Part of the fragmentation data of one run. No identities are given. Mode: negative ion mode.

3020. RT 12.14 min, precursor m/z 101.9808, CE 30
55.4568 (100%)
70.2572 (84%)
76.1099 (91%)
89.5202 (91%)

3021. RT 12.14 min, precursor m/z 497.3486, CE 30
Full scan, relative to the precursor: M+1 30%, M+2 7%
96.9600 (96%)
102.8694 (21%)
121.0292 (26%)
256.3236 (23%)
446.3051 (24%)
497.3513 (100%)

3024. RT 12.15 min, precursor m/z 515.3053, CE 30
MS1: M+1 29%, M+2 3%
96.9600 (18%)
515.3046 (100%)

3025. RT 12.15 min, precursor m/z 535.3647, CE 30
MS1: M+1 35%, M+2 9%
56.0278 (68%)
124.8363 (100%)
279.7934 (95%)
375.8603 (79%)

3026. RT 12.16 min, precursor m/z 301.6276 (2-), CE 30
62.0786 (2%)
66.3586 (2%)
67.1018 (2%)
69.1510 (2%)
70.6271 (2%)
79.9573 (55%)
80.9648 (3%)
96.9600 (2%)
114.1157 (2%)
162.3084 (2%)
163.0765 (3%)
243.0325 (3%)
301.6273 (100%)
360.2219 (42%)
361.2243 (7%)
402.3797 (2%)

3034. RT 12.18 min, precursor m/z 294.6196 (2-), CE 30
57.1827 (1%)
64.9733 (1%)
68.5997 (2%)
79.9573 (29%)
80.9650 (1%)
96.9600 (1%)
97.4412 (1%)
124.0071 (1%)
149.0605 (8%)
150.0638 (1%)
165.0551 (1%)
178.0172 (1%)
227.1293 (1%)
229.0174 (11%)
230.0199 (1%)
294.6192 (100%)
318.1771 (1%)
360.2212 (28%)
361.2236 (5%)
509.2770 (1%)

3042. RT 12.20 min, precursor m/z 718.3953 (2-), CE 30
99.0081 (2%)
101.0243 (2%)
113.0243 (5%)
119.0341 (1%)
157.0131 (1%)
328.1615 (1%)
481.2992 (5%)
509.4004 (2%)
559.3624 (3%)
577.3746 (36%)
577.4674 (1%)
578.3784 (9%)
579.3816 (1%)
599.3905 (1%)
657.3314 (73%)
658.3344 (22%)
659.3307 (2%)
779.4808 (100%)
780.4840 (33%)
781.4809 (5%)

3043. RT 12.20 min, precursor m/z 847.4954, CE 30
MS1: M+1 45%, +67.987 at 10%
75.0950 (10%)
157.0213 (10%)
175.1899 (9%)
200.0271 (11%)
303.3275 (11%)
407.2808 (13%)
729.3785 (12%)
779.4791 (42%)
847.4952 (100%)

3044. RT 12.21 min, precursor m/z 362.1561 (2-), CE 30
60.3316 (8%)
75.0087 (24%)
85.0293 (17%)
96.9598 (27%)
120.0210 (9%)
143.9540 (7%)
163.5748 (8%)
202.9307 (8%)
328.1613 (100%)
328.6655 (32%)
362.1571 (47%)
481.3000 (22%)
551.3074 (10%)

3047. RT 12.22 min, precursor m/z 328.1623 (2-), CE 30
53.4801 (1%)
57.0346 (2%)
59.0139 (1%)
71.0139 (1%)
72.9931 (1%)
75.0087 (22%)
83.0138 (1%)
85.0295 (11%)
87.0087 (1%)
95.0139 (2%)
96.9600 (32%)
97.4426 (1%)
99.0086 (1%)
112.0167 (1%)
113.0243 (5%)
117.0191 (1%)
129.0194 (1%)
130.9985 (1%)
157.0143 (1%)
311.1317 (1%)
319.1568 (2%)
319.6588 (1%)
328.1622 (100%)
379.1942 (1%)
449.2735 (1%)
463.2906 (1%)
481.2992 (17%)
482.3021 (5%)
509.2950 (1%)
535.3093 (1%)
581.3152 (5%)
582.3193 (2%)

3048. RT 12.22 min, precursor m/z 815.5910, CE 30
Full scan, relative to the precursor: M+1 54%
363.2905 (1%)
407.2801 (100%)
408.2834 (14%)
815.5914 (6%)

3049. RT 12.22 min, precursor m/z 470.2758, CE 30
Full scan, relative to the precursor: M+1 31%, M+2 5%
61.9884 (100%)

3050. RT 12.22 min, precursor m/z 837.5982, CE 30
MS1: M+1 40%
68.0469 (1%)
68.0508 (2%)
93.0584 (1%)
93.0648 (6%)
343.2639 (2%)
363.2904 (3%)
407.2802 (66%)
408.2837 (12%)
411.2485 (1%)
429.2625 (8%)
430.2652 (1%)
837.5983 (100%)

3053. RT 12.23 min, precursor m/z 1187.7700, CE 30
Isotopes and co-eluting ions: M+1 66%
85.0294 (2%)
89.0243 (2%)
99.0087 (2%)
101.0243 (3%)
113.0243 (3%)
119.0349 (1%)
439.3584 (1%)
509.3983 (2%)
779.4807 (100%)
780.4836 (12%)

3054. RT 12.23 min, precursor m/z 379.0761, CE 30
54.9679 (3%)
67.9189 (26%)
81.0632 (3%)
90.8977 (3%)
91.9808 (3%)
96.9602 (4%)
171.0255 (12%)
175.0359 (25%)
179.0313 (7%)
191.0318 (10%)
195.0429 (12%)
199.0201 (38%)
211.0373 (5%)
215.0492 (8%)
219.0261 (100%)
239.0324 (69%)
259.0383 (84%)
279.0446 (70%)
299.0509 (65%)
319.0572 (58%)
334.1816 (3%)
339.0651 (20%)
359.0699 (7%)
379.0757 (41%)

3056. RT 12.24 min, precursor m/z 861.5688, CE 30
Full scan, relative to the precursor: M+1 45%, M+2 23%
68.0408 (1%)
96.9599 (30%)
453.2312 (100%)
454.2346 (16%)

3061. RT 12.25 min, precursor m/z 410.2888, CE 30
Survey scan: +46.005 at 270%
344.2657 (1%)
346.2735 (2%)
364.2907 (1%)
366.3000 (1%)
410.2888 (100%)

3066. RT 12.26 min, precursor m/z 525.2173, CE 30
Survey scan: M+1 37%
57.9257 (6%)
68.0171 (15%)
68.0209 (37%)
75.9619 (6%)
116.9284 (100%)
117.0194 (10%)
152.9958 (22%)
407.2794 (12%)
408.2840 (11%)
428.7626 (9%)

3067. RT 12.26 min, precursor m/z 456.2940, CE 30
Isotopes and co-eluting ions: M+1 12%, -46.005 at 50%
55.0807 (2%)
68.0363 (5%)
68.0403 (5%)
84.0089 (2%)
96.9598 (6%)
98.9557 (15%)
98.9638 (4%)
227.2011 (2%)
353.7982 (2%)
366.7611 (2%)
407.2892 (2%)
408.2830 (23%)
409.2863 (9%)
410.2886 (100%)
411.2885 (3%)

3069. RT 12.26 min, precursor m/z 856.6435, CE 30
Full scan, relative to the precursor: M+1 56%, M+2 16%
74.0247 (17%)
386.3055 (1%)
448.3065 (100%)
449.3098 (20%)

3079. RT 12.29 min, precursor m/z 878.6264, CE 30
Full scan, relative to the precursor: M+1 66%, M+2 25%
61.9883 (37%)
74.0248 (37%)
76.0794 (18%)
102.1001 (15%)
126.1245 (16%)
224.1308 (17%)
264.2245 (20%)
366.4368 (17%)
448.3090 (52%)
471.2422 (20%)
772.7067 (25%)
792.2886 (21%)
878.6383 (100%)

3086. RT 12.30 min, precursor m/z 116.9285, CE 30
50.0969 (95%)
55.6836 (100%)
60.7998 (91%)

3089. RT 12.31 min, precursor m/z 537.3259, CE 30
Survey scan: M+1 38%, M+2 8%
67.9324 (2%)
67.9366 (1%)
79.9573 (1%)
96.9600 (2%)
391.2848 (2%)
447.1566 (1%)
447.2201 (17%)
448.2222 (3%)
465.2301 (1%)
491.2112 (3%)
493.2250 (1%)
509.2204 (7%)
510.2256 (1%)
537.3257 (100%)

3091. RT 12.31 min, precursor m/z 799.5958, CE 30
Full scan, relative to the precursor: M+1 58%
363.2905 (1%)
391.2851 (1%)
407.2797 (100%)
408.2831 (13%)
799.5954 (2%)

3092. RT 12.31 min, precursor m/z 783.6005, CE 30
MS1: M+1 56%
391.2851 (100%)
392.2885 (14%)
409.2956 (5%)
783.6005 (4%)

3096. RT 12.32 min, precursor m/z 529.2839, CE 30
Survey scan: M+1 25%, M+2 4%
58.9230 (1%)
61.9880 (1%)
67.9780 (4%)
79.9570 (1%)
96.9599 (4%)
339.8213 (1%)
348.9945 (1%)
529.2834 (100%)

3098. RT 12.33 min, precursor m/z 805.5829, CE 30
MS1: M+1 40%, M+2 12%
97.9874 (1%)
103.8466 (1%)
121.0041 (1%)
206.7789 (1%)
231.1865 (1%)
299.3195 (1%)
391.2853 (76%)
392.2873 (9%)
409.2969 (5%)
410.6562 (2%)
446.3268 (2%)
805.5834 (100%)

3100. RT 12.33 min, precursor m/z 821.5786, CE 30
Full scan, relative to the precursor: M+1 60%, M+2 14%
61.9882 (14%)
68.0573 (25%)
74.0747 (4%)
104.9676 (3%)
301.1402 (4%)
302.1796 (4%)
302.2183 (3%)
324.6604 (4%)
371.8161 (4%)
391.2853 (25%)
407.2796 (56%)
408.2843 (10%)
429.2593 (6%)
630.0370 (3%)
743.3359 (4%)
821.5823 (100%)

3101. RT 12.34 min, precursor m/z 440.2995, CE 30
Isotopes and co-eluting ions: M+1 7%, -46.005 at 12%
55.9094 (2%)
61.9883 (4%)
68.0878 (4%)
68.0917 (11%)
123.1344 (2%)
182.2223 (2%)
392.2871 (17%)
393.2924 (9%)
394.2408 (4%)
394.2534 (1%)
394.2940 (100%)
395.2981 (3%)
412.3047 (6%)

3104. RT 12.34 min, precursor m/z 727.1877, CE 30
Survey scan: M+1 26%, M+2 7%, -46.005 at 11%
65.9539 (81%)
159.1230 (88%)
249.1149 (88%)
328.0757 (100%)
534.3458 (94%)

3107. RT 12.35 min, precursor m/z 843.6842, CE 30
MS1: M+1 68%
63.0162 (12%)
279.0739 (13%)
284.9533 (13%)
337.8763 (15%)
391.2844 (100%)
392.2888 (21%)
419.0791 (13%)
772.5388 (25%)
843.6825 (22%)

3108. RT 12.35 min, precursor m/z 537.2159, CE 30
58.9729 (3%)
96.9601 (17%)
144.8249 (3%)
391.2833 (10%)
447.2199 (100%)
448.2259 (12%)
465.2326 (10%)
491.2122 (19%)
493.2238 (6%)
509.2202 (37%)
510.2180 (4%)
517.8748 (4%)
529.9125 (4%)
537.2176 (48%)

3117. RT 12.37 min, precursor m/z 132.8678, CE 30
60.3307 (11%)
67.9400 (100%)
97.4366 (24%)
102.2429 (11%)
113.6503 (14%)

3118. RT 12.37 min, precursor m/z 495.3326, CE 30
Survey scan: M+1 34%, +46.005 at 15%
55.0391 (6%)
59.0139 (6%)
83.0300 (6%)
96.9597 (9%)
139.0987 (6%)
175.0340 (6%)
187.9337 (7%)
449.3232 (7%)
477.3156 (9%)
492.5814 (6%)
495.3369 (100%)

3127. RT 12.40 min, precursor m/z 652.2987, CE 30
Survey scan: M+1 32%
54.9806 (1%)
61.9883 (100%)
67.0600 (1%)
120.0819 (4%)
122.0611 (3%)
180.8079 (1%)
255.1503 (3%)
257.1690 (2%)
287.1425 (3%)
298.9217 (1%)
334.7222 (2%)
454.8424 (2%)
466.2345 (3%)
551.4680 (2%)
589.3029 (15%)

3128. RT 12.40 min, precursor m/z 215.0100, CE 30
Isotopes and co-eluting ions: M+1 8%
67.9823 (11%)
95.9366 (2%)
101.9856 (2%)
122.8936 (4%)
144.0094 (4%)
186.8969 (7%)
215.0098 (100%)

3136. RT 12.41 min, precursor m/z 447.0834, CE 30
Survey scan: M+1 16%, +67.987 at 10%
61.9884 (36%)
74.0249 (43%)
106.0437 (25%)
121.9121 (23%)
281.0426 (47%)
321.0540 (51%)
358.2520 (27%)
447.0842 (100%)

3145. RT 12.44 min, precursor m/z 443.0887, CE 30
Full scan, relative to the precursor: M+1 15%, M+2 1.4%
129.0195 (2%)
179.0309 (3%)
187.0363 (4%)
195.0257 (6%)
199.0364 (19%)
205.0465 (3%)
215.0314 (19%)
219.0426 (31%)
223.0203 (14%)
233.0423 (5%)
235.0383 (5%)
239.0487 (12%)
243.0262 (100%)
244.0300 (4%)
255.0440 (2%)
259.0554 (6%)
263.0044 (4%)
263.0323 (82%)
264.0357 (5%)
279.0619 (3%)
283.0078 (3%)
283.0388 (64%)
284.0426 (4%)
303.0450 (60%)
304.0473 (3%)
323.0512 (98%)
324.0553 (5%)
343.0574 (63%)
344.0612 (3%)
363.0637 (40%)
364.0693 (3%)
383.0699 (41%)
384.0749 (2%)
403.0787 (9%)
423.0822 (12%)
443.0888 (75%)

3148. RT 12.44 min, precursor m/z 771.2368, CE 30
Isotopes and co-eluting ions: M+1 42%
63.9639 (77%)
84.1193 (89%)
262.0190 (82%)
286.3472 (92%)
339.9433 (100%)
759.7574 (93%)

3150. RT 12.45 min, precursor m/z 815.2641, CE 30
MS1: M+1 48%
191.0166 (64%)
222.7750 (66%)
434.3701 (86%)
470.8963 (68%)
575.8668 (76%)
673.7580 (74%)
772.6530 (100%)

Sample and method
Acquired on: Thermo Scientific Q Exactive Plus
MassIVE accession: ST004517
